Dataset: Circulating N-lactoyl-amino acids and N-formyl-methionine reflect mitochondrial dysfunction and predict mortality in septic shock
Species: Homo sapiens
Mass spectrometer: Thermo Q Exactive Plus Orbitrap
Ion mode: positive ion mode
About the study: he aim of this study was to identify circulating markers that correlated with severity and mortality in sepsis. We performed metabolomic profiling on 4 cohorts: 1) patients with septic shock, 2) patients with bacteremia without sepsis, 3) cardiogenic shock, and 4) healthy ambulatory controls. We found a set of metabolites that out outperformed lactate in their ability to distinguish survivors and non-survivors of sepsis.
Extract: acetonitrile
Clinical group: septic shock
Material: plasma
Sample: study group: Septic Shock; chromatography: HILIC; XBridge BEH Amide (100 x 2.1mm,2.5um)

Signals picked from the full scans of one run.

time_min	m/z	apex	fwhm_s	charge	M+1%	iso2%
6.17	809.441	4.9e5	7	2	139	-
6.17	756.459	4.9e5	7	-	-	-
6.17	645.434	4.8e5	8	-	-	-
6.17	768.439	4.5e5	6	-	-	-
6.17	802.018	4.2e5	5	-	-	-
6.17	78.107	4.2e5	5	-	-	-
6.17	587.957	3.7e5	6	-	-	-
6.17	694.987	3.3e5	7	-	-	-
6.17	515.047	3.3e5	25	-	-	-
6.17	961.466	3.0e5	5	-	-	-
6.17	884.021	2.9e5	5	-	-	-
6.17	434.984	2.8e5	26	-	-	-
6.17	788.935	2.8e5	14	-	-	-
6.17	944.425	2.4e5	6	-	-	-
6.17	457.467	2.3e5	7	-	-	-
6.17	892.919	2.3e5	11	-	-	-
6.17	108.249	2.0e5	8	-	-	-
6.17	244.954	2.0e5	9	-	-	-
6.17	469.935	2.0e5	10	-	-	-
6.17	824.970	1.9e5	6	-	-	-
6.17	87.749	1.9e5	25	-	-	-
6.19	568.491	1.7e6	6	-	-	-
6.19	521.928	1.6e6	16	-	-	-
6.19	890.942	1.6e6	18	1	20	-
6.19	767.937	1.4e6	7	-	-	-
6.19	603.931	1.4e6	17	-	-	-
6.19	796.959	1.4e6	7	-	-	-
6.19	580.472	1.3e6	7	2	42	-
6.19	662.475	1.3e6	6	-	-	-
6.19	104.997	1.1e6	12	-	-	-
6.19	972.945	1.1e6	8	-	-	-
6.19	128.949	1.0e6	16	-	-	-
6.19	849.940	9.9e5	11	-	-	-
6.19	779.918	9.5e5	8	-	-	-
6.19	703.476	9.4e5	6	-	-	-
6.19	510.449	8.0e5	9	-	-	-
6.19	786.955	7.7e5	18	-	-	-
6.19	615.912	7.5e5	16	-	-	-
6.19	336.986	6.8e5	28	-	-	-
6.19	744.477	6.3e5	7	2	54	-
6.19	797.460	6.0e5	8	-	-	-
6.19	686.436	5.5e5	7	-	-	-
6.19	90.977	5.0e5	30	-	-	-
6.19	104.981	4.3e5	8	-	-	-
6.19	996.904	4.0e5	6	-	-	-
6.19	638.011	3.9e5	13	-	-	-
6.19	522.430	3.4e5	15	-	-	-
6.19	698.416	3.3e5	14	-	-	-
6.19	481.428	3.1e5	18	-	-	-
6.19	212.972	2.5e5	15	-	-	-
6.19	734.923	2.2e5	14	-	-	-
6.19	524.953	1.7e5	8	-	-	-
6.19	566.887	1.7e5	6	-	-	-
6.21	129.957	1.6e6	30	-	-	-
6.21	128.959	1.0e6	29	-	-	-
6.21	504.888	9.9e5	6	-	-	-
6.21	586.891	8.6e5	16	-	-	-
6.21	533.909	8.3e5	15	-	-	-
6.21	520.919	7.3e5	17	-	-	-
6.21	294.938	6.1e5	21	-	-	-
6.21	564.909	4.5e5	5	-	-	-
6.21	482.906	4.0e5	18	-	-	-
6.21	481.916	3.6e5	13	-	-	-
6.21	317.924	2.1e5	13	-	-	-
6.21	128.937	2.0e5	6	-	-	-
6.23	146.118	1.4e6	3	1	10	-
6.23	422.885	1.1e6	6	-	-	-
6.23	446.846	8.3e5	5	-	-	-
6.23	356.913	6.5e5	16	-	-	-
6.23	400.903	4.7e5	17	-	-	-
6.23	528.849	3.5e5	3	-	-	-
6.23	462.903	3.4e5	3	-	-	-
6.25	318.900	1.1e6	7	-	-	-
6.25	340.882	8.4e5	6	-	-	-
6.25	296.918	7.5e5	6	-	-	-
6.25	402.882	4.1e5	5	-	-	-
6.25	140.068	3.8e5	27	-	-	-
6.25	250.892	2.8e5	6	-	-	-
6.25	229.155	2.5e5	8	-	-	-
6.25	464.881	1.9e5	8	-	-	-
6.27	148.097	7.8e5	5	-	-	-
6.27	171.169	7.8e5	21	-	-	-
6.27	162.113	3.4e5	23	-	-	-
6.27	302.075	3.1e5	7	-	-	-
6.27	371.000	2.7e5	6	-	-	-
6.27	184.920	2.0e5	5	-	-	-
6.27	290.160	1.5e5	6	-	-	-
6.27	136.048	1.4e5	7	-	-	-
6.27	320.134	1.1e5	7	-	-	-
6.29	192.074	9.5e5	5	-	-	-
6.29	219.027	7.0e5	5	-	-	-
6.29	225.035	6.8e5	5	-	-	-
6.29	285.056	3.1e5	5	-	-	-
6.29	111.055	3.0e5	24	-	-	-
6.29	447.216	2.2e5	11	1	26	-
6.29	329.083	2.1e5	5	-	-	-
6.29	268.090	2.0e5	5	-	-	-
6.29	108.056	1.6e5	17	-	-	-
6.29	265.116	1.4e5	6	-	-	-
6.31	244.079	1.2e6	6	-	-	-
6.31	539.095	6.6e5	4	-	-	-
6.31	561.077	3.6e5	5	-	-	-
6.31	152.032	3.3e5	7	-	-	-
6.31	486.977	2.5e5	7	1	19	-
6.31	161.092	2.4e5	5	-	-	-
6.31	134.081	2.2e5	6	-	-	-
6.31	241.129	1.9e5	6	-	-	-
6.31	70.065	1.3e5	7	-	-	-
6.31	179.056	1.2e5	7	-	-	-
6.31	217.118	1.2e5	7	-	-	-
6.31	568.980	1.1e5	6	-	-	-
6.31	343.124	1.0e5	6	-	-	-
6.31	535.073	9.7e4	10	-	-	-
6.33	159.076	1.6e6	6	1	5	-
6.33	651.109	1.6e6	4	1	48	-
6.33	673.091	1.1e6	4	1	46	-
6.33	261.145	7.7e5	5	-	-	-
6.33	695.073	6.9e5	4	1	50	-
6.33	155.043	6.3e5	6	-	-	-
6.33	353.023	6.2e5	6	-	-	-
6.33	421.005	5.4e5	6	1	29	-
6.33	214.059	5.1e5	7	-	-	-
6.33	222.079	4.8e5	5	-	-	-
6.33	151.048	4.4e5	7	-	-	-
6.33	375.005	4.2e5	6	-	-	-
6.33	443.014	4.1e5	6	1	29	-
6.33	717.055	4.0e5	4	1	64	-
6.33	464.996	3.4e5	6	1	21	-
6.33	143.118	3.2e5	8	-	-	-
6.33	133.061	3.1e5	25	-	-	-
6.33	148.060	3.0e5	11	-	-	-
6.33	157.074	2.7e5	14	-	-	-
6.33	251.100	2.7e5	13	-	-	-
6.33	165.051	2.6e5	7	-	-	-
6.33	102.055	2.6e5	14	-	-	-
6.33	739.037	2.5e5	5	1	49	-
6.33	463.016	2.1e5	6	-	-	-
6.33	101.071	2.1e5	19	-	-	-
6.33	441.034	2.0e5	5	-	-	-
6.33	285.069	1.9e5	5	-	-	-
6.33	239.064	1.9e5	5	-	-	-
6.33	396.987	1.7e5	6	-	-	-
6.33	263.087	1.6e5	7	-	-	-
6.33	173.092	1.4e5	8	-	-	-
6.33	214.032	1.3e5	7	-	-	-
6.33	109.060	1.3e5	23	-	-	-
6.33	171.090	1.2e5	14	-	-	-
6.33	93.065	1.2e5	24	-	-	-
6.33	197.053	1.2e5	6	-	-	-
6.33	217.082	1.1e5	8	-	-	-
6.35	159.113	6.4e5	7	1	9	-
6.35	185.032	4.7e5	12	-	-	-
6.35	288.119	3.8e5	6	-	-	-
6.35	260.124	3.4e5	6	-	-	-
6.35	346.009	3.2e5	6	-	-	-
6.35	282.106	3.1e5	5	-	-	-
6.35	217.155	3.0e5	6	-	-	-
6.35	376.142	2.9e5	6	-	-	-
6.35	271.090	2.7e5	6	-	-	-
6.35	129.066	2.5e5	17	-	-	-
6.35	227.064	1.8e5	5	-	-	-
6.35	263.124	1.6e5	8	-	-	-
6.35	113.071	1.5e5	16	-	-	-
6.35	261.108	1.4e5	6	-	-	-
6.35	367.121	1.2e5	10	-	-	-
6.35	93.045	1.2e5	13	-	-	-
6.35	81.045	1.1e5	23	-	-	-
6.35	225.084	1.0e5	5	-	-	-
6.35	182.081	1.0e5	21	-	-	-
6.35	263.056	1.0e5	5	-	-	-
6.35	289.072	9.9e4	7	-	-	-
6.37	447.107	8.1e5	6	1	21	-
6.37	480.186	3.4e5	6	1	23	-
6.37	469.089	2.7e5	6	-	-	-
6.37	95.060	1.8e5	16	-	-	-
6.37	206.114	1.7e5	5	-	-	-
6.37	264.090	1.6e5	17	-	-	-
6.39	129.139	3.6e5	12	-	-	-
6.41	205.082	4.5e5	23	-	-	-
6.43	257.074	5.5e5	6	1	6	-
6.43	279.056	1.9e5	6	-	-	-
6.43	257.062	1.4e5	6	-	-	-
6.45	191.066	6.7e5	10	1	7	-
6.45	349.110	4.1e5	5	-	-	-
6.45	131.082	3.4e5	6	-	-	-
6.45	304.150	3.0e5	6	-	-	-
6.45	365.086	2.1e5	5	-	-	-
6.45	392.116	2.1e5	5	-	-	-
6.45	213.048	1.5e5	6	-	-	-
6.45	232.129	1.5e5	5	-	-	-
6.45	325.113	1.2e5	11	-	-	-
6.45	246.080	1.1e5	9	-	-	-
6.47	393.120	1.5e6	6	-	-	-
6.47	360.150	1.1e6	8	1	12	3
6.47	372.190	9.3e5	11	-	-	-
6.47	122.081	8.4e5	13	-	-	-
6.47	194.033	7.3e5	13	-	-	-
6.47	147.113	6.5e5	25	-	-	-
6.47	124.087	4.1e5	17	-	-	-
6.47	88.076	4.1e5	18	-	-	-
